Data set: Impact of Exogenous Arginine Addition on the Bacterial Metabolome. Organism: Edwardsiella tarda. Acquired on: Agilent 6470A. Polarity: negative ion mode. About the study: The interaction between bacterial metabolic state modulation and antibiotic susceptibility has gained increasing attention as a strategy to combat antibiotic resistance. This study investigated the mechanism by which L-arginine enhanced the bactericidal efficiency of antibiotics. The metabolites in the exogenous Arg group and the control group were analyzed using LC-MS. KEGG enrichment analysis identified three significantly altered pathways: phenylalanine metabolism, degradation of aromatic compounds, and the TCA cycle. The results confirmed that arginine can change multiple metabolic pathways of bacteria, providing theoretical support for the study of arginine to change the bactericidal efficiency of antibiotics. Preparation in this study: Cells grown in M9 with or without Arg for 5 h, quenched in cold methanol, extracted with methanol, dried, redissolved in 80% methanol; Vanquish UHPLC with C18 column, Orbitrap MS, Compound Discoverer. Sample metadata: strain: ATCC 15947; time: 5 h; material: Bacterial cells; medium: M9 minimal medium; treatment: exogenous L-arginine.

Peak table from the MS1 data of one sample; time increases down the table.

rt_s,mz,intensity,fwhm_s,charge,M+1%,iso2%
669,725.877,5.7e5,44,-,-,-
669,520.300,5.4e5,33,-,-,-
669,604.871,4.1e5,50,-,-,-
669,401.925,3.5e5,46,-,-,-
670,314.938,4.6e5,49,-,-,-
670,240.928,9.9e5,53,-,-,-
670,637.589,8.6e5,14,1,43,-
670,723.536,8.5e5,17,1,60,-
670,295.264,7.4e5,5,-,-,-
670,363.251,3.7e5,4,-,-,-
671,334.906,2.6e6,50,-,-,-
671,318.952,9.7e5,55,-,-,-
671,274.885,5.5e5,42,-,-,-
671,116.951,5.2e5,4,-,-,-
671,674.843,5.1e5,34,-,-,-
673,130.916,7.4e5,4,-,-,-
673,332.922,5.1e5,56,-,-,-
673,248.890,3.4e5,10,-,-,-
673,266.116,3.3e5,83,-,-,-
673,424.246,7.1e5,57,-,-,-
673,112.626,3.8e5,10,-,-,-
673,113.345,3.6e5,9,-,-,-
675,519.296,2.2e6,39,-,-,-
675,623.202,1.2e6,5,1,27,-
675,298.943,1.1e6,105,-,-,-
675,691.189,7.7e5,5,1,31,-
676,419.239,1.9e6,4,1,24,-
676,487.226,1.8e6,4,1,24,-
676,555.214,1.8e6,4,1,23,-
676,413.222,6.8e5,5,1,29,-
676,329.269,5.4e5,4,-,-,-
676,759.177,5.0e5,5,-,-,-
676,116.905,4.6e5,8,-,-,-
676,827.165,4.2e5,4,-,-,-
676,383.189,5.5e5,5,-,-,-
676,481.209,4.6e5,5,-,-,-
676,412.192,4.4e5,5,-,-,-
677,112.991,5.9e5,16,-,-,-
677,400.909,4.3e5,58,-,-,-
677,397.244,3.9e5,5,-,-,-
677,549.197,3.6e5,4,-,-,-
677,617.185,3.6e5,5,-,-,-
679,566.903,9.4e5,14,1,21,17
679,248.967,3.4e5,10,-,-,-
680,112.992,5.4e5,5,-,-,-
681,430.928,1.4e6,16,1,21,20
681,115.943,9.7e5,11,-,-,-
681,498.915,9.4e5,13,-,-,-
681,634.891,5.3e5,15,-,-,-
681,854.832,5.3e5,8,-,-,-
681,650.868,3.0e6,10,1,16,-
681,718.856,1.8e6,10,-,-,-
681,519.798,1.2e6,34,-,-,-
681,591.292,1.1e6,10,1,31,-
681,786.844,1.1e6,9,1,23,-
681,624.869,5.0e5,10,-,-,-
681,659.279,3.7e5,8,-,-,-
681,692.856,3.6e5,10,-,-,-
681,671.466,3.5e5,38,-,-,-
681,708.827,3.5e5,25,-,-,-
682,144.998,1.1e6,38,-,-,-
682,1039.602,5.6e5,42,-,-,-
682,556.881,4.7e5,11,-,-,-
682,1048.572,3.8e5,41,-,-,-
683,130.949,1.1e6,42,-,-,-
684,112.989,1.1e6,10,-,-,-
684,352.920,9.2e5,23,-,-,-
684,420.907,7.9e5,16,-,-,-
684,488.894,6.2e5,13,-,-,-
685,504.865,8.6e5,20,-,-,-
685,848.815,6.4e5,9,-,-,-
685,640.839,4.5e5,29,-,-,-
685,600.838,3.8e5,12,-,-,-
685,712.839,1.9e6,16,1,15,-
685,560.886,8.6e5,16,1,24,-
685,227.966,5.4e5,26,-,-,-
685,242.951,5.1e5,10,-,-,-
685,296.950,4.9e5,23,-,-,-
686,1025.587,2.1e6,49,1,54,23
686,492.898,1.3e6,21,-,-,-
686,464.863,1.2e6,26,-,-,-
686,780.827,9.5e5,12,-,-,-
686,572.851,7.1e5,29,-,-,-
686,174.265,4.1e5,4,-,-,-
686,175.650,4.0e5,4,-,-,-
686,686.839,3.9e5,10,-,-,-
686,438.875,3.5e5,14,-,-,-
686,1040.605,3.5e5,34,-,-,-
687,628.873,6.0e5,13,-,-,-
687,618.852,5.3e5,16,-,-,-
687,131.951,5.2e5,25,-,-,-
688,842.798,6.7e5,14,-,-,-
688,532.850,6.6e5,16,-,-,-
688,910.786,3.8e5,13,-,-,-
688,424.911,1.9e6,26,-,-,-
688,577.867,7.2e5,20,-,-,-
688,228.963,7.1e5,34,-,-,-
688,130.949,6.4e5,3,-,-,-
688,382.911,4.5e5,19,-,-,-
688,448.910,3.4e5,19,-,-,-
689,174.946,1.0e6,8,-,-,-
689,314.923,6.0e5,26,-,-,-
690,284.932,8.1e5,27,-,-,-
690,414.546,6.3e5,22,-,-,-
690,528.291,4.5e5,32,2,70,-
690,272.959,3.8e5,29,-,-,-
690,521.283,3.4e5,32,-,-,-
690,690.845,4.4e5,19,-,-,-
690,425.913,3.9e5,29,-,-,-
691,509.879,1.1e6,22,-,-,-
691,304.924,7.4e5,13,-,-,-
691,634.823,5.7e5,20,-,-,-
691,429.233,4.5e5,17,-,-,-
691,431.337,4.4e5,5,-,-,-
691,748.810,3.4e5,19,-,-,-
691,482.877,8.6e5,23,-,-,-
691,550.864,6.7e5,24,-,-,-
691,680.822,5.2e5,25,-,-,-
691,404.557,3.8e5,27,-,-,-
692,774.810,1.4e6,18,-,-,-
692,836.781,8.3e5,22,-,-,-
692,639.838,7.5e5,19,-,-,-
692,512.868,4.7e5,25,-,-,-
692,134.926,3.5e5,100,-,-,-
692,200.858,3.4e5,26,-,-,-
693,115.898,9.3e5,17,-,-,-
693,130.917,7.3e5,17,-,-,-
693,112.963,6.3e5,16,-,-,-
693,116.905,4.7e5,9,-,-,-
693,707.825,4.6e5,17,-,-,-
693,324.134,3.7e5,19,-,-,-
693,404.057,1.0e6,25,-,-,-
693,130.971,7.7e5,11,-,-,-
694,112.988,8.1e5,17,-,-,-
694,506.790,4.7e5,30,-,-,-
694,304.932,4.7e5,28,-,-,-
694,174.972,4.2e5,13,-,-,-
694,358.920,3.6e5,28,-,-,-
694,554.869,1.2e6,21,-,-,-
694,612.835,7.5e5,29,-,-,-
694,594.820,6.2e5,23,-,-,-
694,696.794,4.6e5,29,-,-,-
694,904.769,4.5e5,18,-,-,-
694,426.908,4.4e5,28,-,-,-
694,442.241,4.1e5,34,2,55,-
694,642.828,3.7e5,17,-,-,-
695,706.822,2.8e6,21,-,-,-
695,356.923,2.2e6,31,-,-,-
695,174.914,1.6e6,7,-,-,-
695,768.793,1.4e6,18,-,-,-
695,289.937,1.1e6,31,-,-,-
695,503.862,8.9e5,27,-,-,-
695,622.857,7.8e5,22,-,-,-
695,592.866,6.7e5,22,-,-,-
695,445.531,5.2e5,20,-,-,-
695,684.828,4.1e5,24,-,-,-
695,702.810,4.0e5,28,-,-,-
695,146.921,3.5e5,31,-,-,-
696,161.947,3.2e6,28,-,-,-
696,115.924,1.3e6,15,-,-,-
697,592.364,1.0e6,22,-,-,-
697,533.312,4.0e5,20,-,-,-
697,419.895,3.9e5,25,-,-,-
697,243.013,3.8e5,26,-,-,-
697,898.751,3.6e5,17,-,-,-
697,544.847,9.5e5,18,-,-,-
697,476.860,8.8e5,27,-,-,-
697,444.881,8.6e5,20,-,-,-
697,259.872,7.6e5,19,-,-,-
697,506.850,5.6e5,23,-,-,-
697,357.925,4.9e5,30,-,-,-
698,174.944,5.7e5,26,-,-,-
698,437.268,4.5e5,10,-,-,-
698,762.775,4.5e5,24,-,-,-
699,508.275,4.5e5,31,-,-,-
699,674.805,4.4e5,23,-,-,-
700,526.304,1.2e6,26,1,26,-
700,574.839,6.1e5,20,-,-,-
700,606.818,5.4e5,23,-,-,-
700,304.818,4.3e5,11,-,-,-
700,304.934,4.1e5,25,-,-,-
700,593.369,4.0e5,30,-,-,-
700,742.793,3.6e5,22,-,-,-
700,548.852,3.5e5,13,-,-,-
700,633.821,3.5e5,23,-,-,-
700,701.808,3.8e5,20,-,-,-
700,243.016,3.4e5,9,-,-,-
701,174.947,1.4e6,19,-,-,-
701,506.288,8.6e5,28,-,-,-
701,438.863,5.8e5,24,-,-,-
701,130.972,5.7e5,4,-,-,-
701,113.008,4.8e5,4,-,-,-
701,115.914,4.3e5,5,-,-,-
702,632.817,2.3e6,24,-,-,-
702,373.904,1.5e6,29,-,-,-
702,418.894,1.5e6,28,-,-,-
702,414.890,1.4e6,30,-,-,-
702,290.934,1.3e6,28,-,-,-
702,486.881,1.2e6,19,-,-,-
702,376.894,1.0e6,28,-,-,-
